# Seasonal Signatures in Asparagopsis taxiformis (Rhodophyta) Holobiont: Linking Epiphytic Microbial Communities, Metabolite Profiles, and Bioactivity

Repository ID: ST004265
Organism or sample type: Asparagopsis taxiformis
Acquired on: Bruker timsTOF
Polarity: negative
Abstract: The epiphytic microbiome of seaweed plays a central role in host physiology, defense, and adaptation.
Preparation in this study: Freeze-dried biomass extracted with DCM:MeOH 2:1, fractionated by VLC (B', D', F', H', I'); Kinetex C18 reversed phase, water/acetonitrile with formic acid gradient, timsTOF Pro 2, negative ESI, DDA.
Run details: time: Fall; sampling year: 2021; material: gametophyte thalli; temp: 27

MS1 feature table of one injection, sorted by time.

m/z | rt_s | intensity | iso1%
335.2226 | 435 | 3.3e3 | -
842.8393 | 435 | 2.2e3 | -
485.2798 | 435 | 2.1e3 | -
409.2611 | 435 | 2.0e3 | -
547.1093 | 435 | 1.7e3 | -
221.1548 | 435 | 1.7e3 | -
186.9264 | 435 | 1.6e3 | -
508.7049 | 435 | 1.4e3 | -
716.5445 | 437 | 7.8e3 | -
558.6990 | 437 | 6.9e3 | -
718.5419 | 437 | 5.0e3 | -
710.5347 | 437 | 4.6e3 | -
564.6924 | 437 | 3.7e3 | -
640.5285 | 437 | 3.4e3 | -
720.5394 | 437 | 2.3e3 | -
556.7015 | 437 | 1.9e3 | -
736.9097 | 437 | 1.7e3 | -
172.8832 | 437 | 1.5e3 | -
670.5974 | 437 | 1.4e3 | -
714.5462 | 438 | 5.8e3 | -
712.5422 | 438 | 3.7e3 | -
491.2661 | 438 | 2.4e3 | -
622.6029 | 438 | 1.4e3 | -
188.9396 | 439 | 6.9e3 | -
866.4566 | 439 | 5.1e3 | -
484.7247 | 439 | 4.9e3 | -
868.4535 | 439 | 4.7e3 | -
482.7271 | 439 | 4.0e3 | -
864.4582 | 439 | 3.1e3 | -
870.4534 | 439 | 2.8e3 | -
407.2450 | 439 | 2.7e3 | -
620.6064 | 439 | 2.1e3 | -
752.5213 | 439 | 1.9e3 | -
672.5944 | 439 | 1.6e3 | -
686.5705 | 441 | 7.6e3 | -
664.6677 | 441 | 7.5e3 | -
666.6654 | 441 | 7.0e3 | -
688.5683 | 441 | 5.4e3 | -
684.5727 | 441 | 5.2e3 | -
600.6503 | 441 | 5.0e3 | -
650.6518 | 441 | 4.8e3 | -
652.6495 | 441 | 4.6e3 | -
662.6701 | 441 | 4.5e3 | -
668.6634 | 441 | 4.0e3 | -
980.4074 | 441 | 3.8e3 | -
978.4072 | 441 | 3.0e3 | -
982.4049 | 441 | 3.0e3 | -
648.6537 | 441 | 2.3e3 | -
383.2436 | 441 | 2.3e3 | -
754.5174 | 441 | 2.2e3 | -
798.4668 | 441 | 2.2e3 | -
618.6074 | 441 | 2.0e3 | -
170.8856 | 441 | 1.7e3 | -
794.4697 | 441 | 1.3e3 | -
796.4704 | 442 | 2.4e3 | -
642.5262 | 442 | 2.2e3 | -
239.1654 | 442 | 1.8e3 | -
463.1746 | 443 | 6.7e3 | -
461.1741 | 443 | 6.4e3 | -
283.2285 | 443 | 4.1e3 | -
653.3762 | 443 | 3.0e3 | -
443.1063 | 443 | 2.9e3 | -
638.5302 | 443 | 2.4e3 | -
713.3967 | 443 | 2.2e3 | -
576.7146 | 443 | 2.1e3 | -
578.7136 | 443 | 1.9e3 | -
687.3725 | 443 | 1.8e3 | -
445.1620 | 443 | 1.8e3 | -
698.5340 | 443 | 1.6e3 | -
574.7172 | 443 | 1.5e3 | -
701.3886 | 445 | 5.9e3 | 46
397.2031 | 445 | 5.7e3 | -
459.1755 | 445 | 5.4e3 | -
541.0996 | 445 | 5.2e3 | 24
421.2034 | 445 | 4.9e3 | -
461.1949 | 445 | 3.2e3 | -
367.2315 | 445 | 3.0e3 | -
397.1586 | 445 | 2.9e3 | -
539.1017 | 445 | 2.9e3 | -
489.0943 | 445 | 2.8e3 | -
441.1083 | 445 | 2.8e3 | -
423.1823 | 445 | 2.6e3 | -
219.1394 | 445 | 1.8e3 | -
621.0223 | 445 | 1.5e3 | -
337.0311 | 446 | 5.7e3 | -
485.1568 | 446 | 5.4e3 | 28
445.1228 | 446 | 4.0e3 | -
180.0791 | 446 | 3.3e3 | -
423.1403 | 446 | 2.6e3 | -
544.7299 | 447 | 4.3e3 | -
546.7272 | 447 | 4.2e3 | -
430.8322 | 447 | 3.8e3 | -
432.8304 | 447 | 3.0e3 | -
453.9386 | 447 | 2.5e3 | -
523.3122 | 447 | 2.4e3 | -
208.9084 | 447 | 1.4e3 | -
642.6205 | 448 | 4.3e3 | -
337.2390 | 448 | 3.6e3 | -
463.2913 | 448 | 3.4e3 | -
690.5671 | 448 | 2.0e3 | -
551.1286 | 448 | 1.6e3 | -
403.1954 | 448 | 1.3e3 | -
688.9221 | 448 | 1.2e3 | -
345.2075 | 449 | 7.6e3 | 29
343.2495 | 449 | 5.3e3 | -
732.5584 | 449 | 5.2e3 | -
734.5571 | 449 | 4.8e3 | -
606.9981 | 449 | 3.4e3 | -
644.6184 | 449 | 3.1e3 | -
730.5601 | 449 | 3.0e3 | -
682.5755 | 449 | 2.4e3 | -
661.2446 | 449 | 2.2e3 | -
444.8104 | 449 | 2.0e3 | -
144.9648 | 449 | 1.6e3 | -
508.7257 | 451 | 4.6e3 | -
545.9813 | 451 | 4.2e3 | -
524.7219 | 451 | 3.3e3 | -
510.7239 | 451 | 3.2e3 | -
506.7271 | 451 | 3.0e3 | -
638.6268 | 451 | 2.7e3 | -
526.7200 | 451 | 2.6e3 | -
634.6049 | 451 | 2.1e3 | -
816.5778 | 451 | 1.8e3 | -
632.6047 | 451 | 1.7e3 | -
696.5183 | 452 | 4.8e3 | -
694.5206 | 452 | 3.9e3 | -
698.5167 | 452 | 3.9e3 | -
752.9207 | 452 | 1.5e3 | -
354.3016 | 453 | 4.2e3 | -
469.1222 | 453 | 3.0e3 | -
692.5216 | 453 | 2.2e3 | -
796.8698 | 453 | 1.6e3 | -
700.5146 | 453 | 1.5e3 | -
319.2289 | 455 | 3.9e3 | -
355.2129 | 455 | 1.9e3 | -
798.8681 | 455 | 1.8e3 | -
390.8159 | 456 | 7.4e3 | -
569.6220 | 456 | 2.1e3 | -
172.8835 | 456 | 1.4e3 | -
327.2540 | 457 | 3.8e3 | -
275.2017 | 457 | 2.3e3 | -
381.2326 | 458 | 6.1e3 | -
441.1421 | 458 | 3.2e3 | -
439.1441 | 458 | 3.0e3 | -
459.0934 | 458 | 2.5e3 | -
138.8753 | 458 | 1.6e3 | -
136.8777 | 458 | 1.4e3 | -
417.2108 | 459 | 7.4e3 | 30
353.2160 | 459 | 6.6e3 | -
345.2471 | 459 | 5.3e3 | -
640.6230 | 459 | 4.1e3 | -
393.2646 | 459 | 2.8e3 | -
498.7412 | 459 | 2.5e3 | -
505.1157 | 459 | 1.7e3 | -
652.6346 | 459 | 1.6e3 | -
624.6547 | 459 | 1.6e3 | -
321.2436 | 460 | 2.8e3 | -
456.6750 | 460 | 2.6e3 | -
662.6547 | 460 | 2.0e3 | -
656.6584 | 460 | 1.9e3 | -
622.6577 | 460 | 1.7e3 | -
720.5727 | 460 | 1.6e3 | -
425.2577 | 462 | 4.2e3 | -
464.6665 | 462 | 2.8e3 | -
423.2387 | 462 | 2.1e3 | -
576.6516 | 462 | 1.5e3 | -
578.6497 | 462 | 1.5e3 | -
639.8562 | 463 | 1.8e3 | -
100.9861 | 463 | 1.2e3 | -
321.2105 | 464 | 4.8e3 | -
140.9784 | 464 | 1.6e3 | -
510.7413 | 465 | 3.1e3 | -
469.2838 | 465 | 2.5e3 | -
512.7393 | 465 | 2.3e3 | -
332.1751 | 465 | 2.1e3 | -
508.7423 | 465 | 2.1e3 | -
746.5552 | 465 | 1.5e3 | -
626.8868 | 467 | 4.5e3 | 42
418.9686 | 467 | 3.1e3 | -
289.1812 | 467 | 2.6e3 | -
665.3550 | 467 | 2.5e3 | -
624.8893 | 467 | 1.7e3 | -
752.5504 | 467 | 1.5e3 | -
325.2750 | 468 | 4.9e3 | -
748.5534 | 469 | 3.0e3 | -
609.0136 | 469 | 2.8e3 | -
525.0813 | 469 | 2.7e3 | -
208.9082 | 469 | 2.6e3 | -
750.5516 | 469 | 2.6e3 | -
509.1126 | 469 | 1.8e3 | -
593.0954 | 469 | 1.3e3 | -
620.6062 | 469 | 1.2e3 | -
487.1303 | 470 | 5.6e3 | -
461.1324 | 470 | 4.4e3 | -
483.1147 | 470 | 3.9e3 | -
184.8638 | 470 | 3.9e3 | -
553.1021 | 470 | 3.7e3 | -
309.2437 | 470 | 3.3e3 | -
505.0835 | 470 | 3.2e3 | -
507.0805 | 470 | 3.2e3 | -
507.1586 | 470 | 2.0e3 | -
616.6103 | 470 | 2.0e3 | -
506.7095 | 470 | 1.8e3 | -
529.1413 | 470 | 1.6e3 | -
746.9545 | 470 | 1.3e3 | -
416.8854 | 472 | 4.4e3 | -
240.2052 | 472 | 2.6e3 | -
586.6356 | 472 | 1.5e3 | -
186.8605 | 472 | 1.3e3 | -
295.2282 | 473 | 3.2e3 | -
391.2491 | 473 | 3.1e3 | -
339.2176 | 475 | 7.6e3 | -
419.2799 | 475 | 7.4e3 | 29
718.5763 | 475 | 2.3e3 | -
588.6342 | 475 | 1.9e3 | -
327.2907 | 476 | 7.9e3 | -
736.5672 | 476 | 4.8e3 | -
586.6712 | 476 | 2.7e3 | -
596.6617 | 476 | 2.5e3 | -
428.8166 | 476 | 2.4e3 | -
742.5619 | 476 | 2.0e3 | -
738.5653 | 478 | 6.9e3 | 16
598.7937 | 478 | 3.4e3 | -
734.5683 | 478 | 2.4e3 | -
600.7920 | 478 | 2.1e3 | -
636.6354 | 478 | 1.4e3 | -
267.1946 | 479 | 7.6e3 | -
590.5676 | 479 | 6.3e3 | -
682.7964 | 479 | 4.1e3 | -
245.2125 | 479 | 3.6e3 | -
684.7947 | 479 | 3.0e3 | -
680.7976 | 479 | 2.8e3 | -
383.1748 | 479 | 2.6e3 | -
323.2593 | 479 | 1.9e3 | -
700.5153 | 479 | 1.4e3 | -
576.5978 | 481 | 6.4e3 | -
574.5997 | 481 | 6.1e3 | -
684.5014 | 481 | 5.8e3 | -
236.7558 | 481 | 4.5e3 | -
632.5197 | 481 | 4.5e3 | -
686.4989 | 481 | 4.3e3 | -
242.7499 | 481 | 4.1e3 | -
644.5060 | 481 | 3.9e3 | -
572.6010 | 481 | 3.8e3 | -
578.5962 | 481 | 3.3e3 | -
558.6051 | 481 | 3.3e3 | -
560.6020 | 481 | 3.3e3 | -
662.6536 | 481 | 1.3e3 | -
840.8235 | 483 | 6.5e3 | -
627.2968 | 485 | 6.4e3 | -
433.1219 | 485 | 3.8e3 | -
411.1400 | 485 | 2.9e3 | -
393.2648 | 486 | 5.5e3 | -
250.1453 | 486 | 4.2e3 | -
443.3017 | 486 | 1.7e3 | -
265.2173 | 487 | 2.8e3 | -
443.1418 | 487 | 2.0e3 | -
748.8062 | 489 | 6.4e3 | -
750.8040 | 489 | 4.3e3 | -
746.8084 | 489 | 4.0e3 | -
640.6522 | 489 | 1.5e3 | -
577.3589 | 491 | 3.5e3 | -
517.3386 | 491 | 3.4e3 | -
138.8753 | 491 | 1.5e3 | -
533.1316 | 492 | 2.6e3 | -
487.1837 | 493 | 6.1e3 | 27
666.0594 | 493 | 5.0e3 | 52
497.2118 | 493 | 3.4e3 | -
499.2093 | 493 | 3.3e3 | -
219.1390 | 493 | 2.3e3 | -
535.1290 | 493 | 1.7e3 | -
511.2277 | 494 | 6.9e3 | 28
412.8038 | 494 | 3.4e3 | -
492.7298 | 494 | 2.9e3 | -
431.3016 | 494 | 2.1e3 | -
658.6567 | 495 | 7.5e3 | -
284.7419 | 495 | 6.5e3 | -
288.7378 | 495 | 5.5e3 | -
656.6587 | 495 | 3.6e3 | -
642.6612 | 495 | 3.5e3 | -
662.6538 | 495 | 3.4e3 | -
583.5126 | 495 | 3.0e3 | 49
644.6594 | 495 | 3.0e3 | -
293.2101 | 495 | 2.8e3 | -
768.5578 | 495 | 2.5e3 | -
321.2055 | 495 | 2.3e3 | -
675.4308 | 495 | 2.2e3 | -
640.6625 | 495 | 2.0e3 | -
559.4214 | 495 | 1.8e3 | -
311.2591 | 497 | 7.9e3 | 20
162.8411 | 497 | 7.3e3 | -
660.6546 | 497 | 7.3e3 | -
718.5732 | 497 | 4.1e3 | -
526.7719 | 497 | 3.9e3 | -
726.5659 | 497 | 3.2e3 | -
528.7695 | 497 | 2.7e3 | -
496.7607 | 497 | 2.1e3 | -
114.9343 | 497 | 1.9e3 | -
511.3279 | 497 | 1.9e3 | -
494.7634 | 497 | 1.6e3 | -
654.5266 | 498 | 7.1e3 | -
439.3216 | 498 | 3.5e3 | -
648.5329 | 498 | 3.4e3 | -
656.5238 | 498 | 3.2e3 | -
606.9147 | 498 | 2.8e3 | -
573.2650 | 498 | 2.8e3 | -
571.2671 | 498 | 2.6e3 | -
471.3479 | 498 | 2.6e3 | -
590.6128 | 498 | 2.6e3 | -
588.6145 | 498 | 2.4e3 | -
449.3295 | 498 | 2.0e3 | -
498.7593 | 498 | 1.5e3 | -
345.2828 | 500 | 1.3e3 | -
186.9261 | 501 | 4.5e3 | -
732.8949 | 501 | 1.8e3 | -
118.9265 | 501 | 1.3e3 | -
648.6911 | 502 | 4.7e3 | -
646.6926 | 502 | 3.9e3 | -
138.8753 | 502 | 1.4e3 | -
559.2136 | 503 | 7.9e3 | 28
545.1979 | 503 | 4.7e3 | -
325.2750 | 503 | 4.0e3 | -
579.1177 | 503 | 3.9e3 | -
581.1166 | 503 | 3.8e3 | -
457.3163 | 503 | 1.9e3 | -
627.1050 | 503 | 1.9e3 | -
210.8875 | 503 | 1.4e3 | -
571.0192 | 505 | 2.4e3 | -
475.3454 | 506 | 2.6e3 | -
688.8391 | 507 | 3.5e3 | -
686.8414 | 507 | 2.6e3 | -
333.1436 | 507 | 2.6e3 | -
335.1414 | 507 | 2.5e3 | -
690.8377 | 507 | 2.3e3 | -
758.5279 | 507 | 2.1e3 | -
756.5301 | 507 | 2.0e3 | -
754.5330 | 507 | 1.5e3 | -
571.5122 | 508 | 4.7e3 | -
309.2043 | 508 | 2.2e3 | -
547.4213 | 508 | 2.2e3 | -
609.0111 | 508 | 1.4e3 | -
332.7282 | 508 | 1.1e3 | -
635.2810 | 510 | 4.0e3 | 43
732.8510 | 510 | 3.4e3 | -
730.8526 | 510 | 3.4e3 | -
728.8552 | 510 | 2.9e3 | -
437.0727 | 510 | 2.9e3 | -
802.4775 | 512 | 7.6e3 | -
798.4825 | 512 | 4.7e3 | -
804.4775 | 512 | 4.6e3 | -
525.3424 | 512 | 3.8e3 | -
471.3468 | 512 | 2.1e3 | -
742.5623 | 512 | 1.9e3 | -
609.5281 | 512 | 1.8e3 | -
369.2647 | 514 | 5.0e3 | -
649.3803 | 514 | 3.5e3 | -
343.2676 | 514 | 2.2e3 | -
433.3319 | 515 | 6.5e3 | -
540.7871 | 515 | 6.3e3 | -
538.7897 | 515 | 4.0e3 | -
542.7853 | 515 | 3.9e3 | -
271.2280 | 515 | 1.2e3 | -
489.2686 | 515 | 1.1e3 | -
403.2876 | 516 | 1.8e3 | -
636.8260 | 518 | 5.6e3 | -
508.7248 | 518 | 4.3e3 | -
506.7268 | 518 | 3.0e3 | -
385.3065 | 518 | 2.8e3 | -
510.7231 | 518 | 2.8e3 | -
325.2772 | 518 | 2.6e3 | -
429.2471 | 518 | 2.6e3 | -
447.3468 | 518 | 2.0e3 | -
244.8280 | 518 | 1.7e3 | -
316.7387 | 518 | 1.1e3 | -
329.2487 | 519 | 4.4e3 | -
334.9110 | 519 | 4.0e3 | -
336.9095 | 519 | 1.6e3 | -
484.3047 | 520 | 5.6e3 | -
219.1389 | 520 | 3.8e3 | -
361.2742 | 520 | 1.8e3 | -
332.9130 | 520 | 1.8e3 | -
225.0079 | 522 | 2.3e3 | -
207.0663 | 522 | 2.2e3 | -
332.8952 | 523 | 6.4e3 | -
334.8937 | 523 | 3.5e3 | -
339.2914 | 523 | 1.9e3 | -
414.8198 | 525 | 5.1e3 | -
412.8214 | 525 | 4.8e3 | -
330.8973 | 525 | 3.4e3 | -
655.4420 | 526 | 3.8e3 | -
365.2184 | 526 | 2.2e3 | -
341.2697 | 528 | 6.3e3 | -
534.3021 | 528 | 5.3e3 | -
319.2285 | 528 | 3.2e3 | -
428.3380 | 531 | 7.2e3 | 35
350.3067 | 531 | 6.5e3 | -
368.3171 | 531 | 2.3e3 | -
467.2317 | 532 | 3.7e3 | 43
449.3292 | 532 | 2.5e3 | -
136.8918 | 532 | 1.6e3 | -
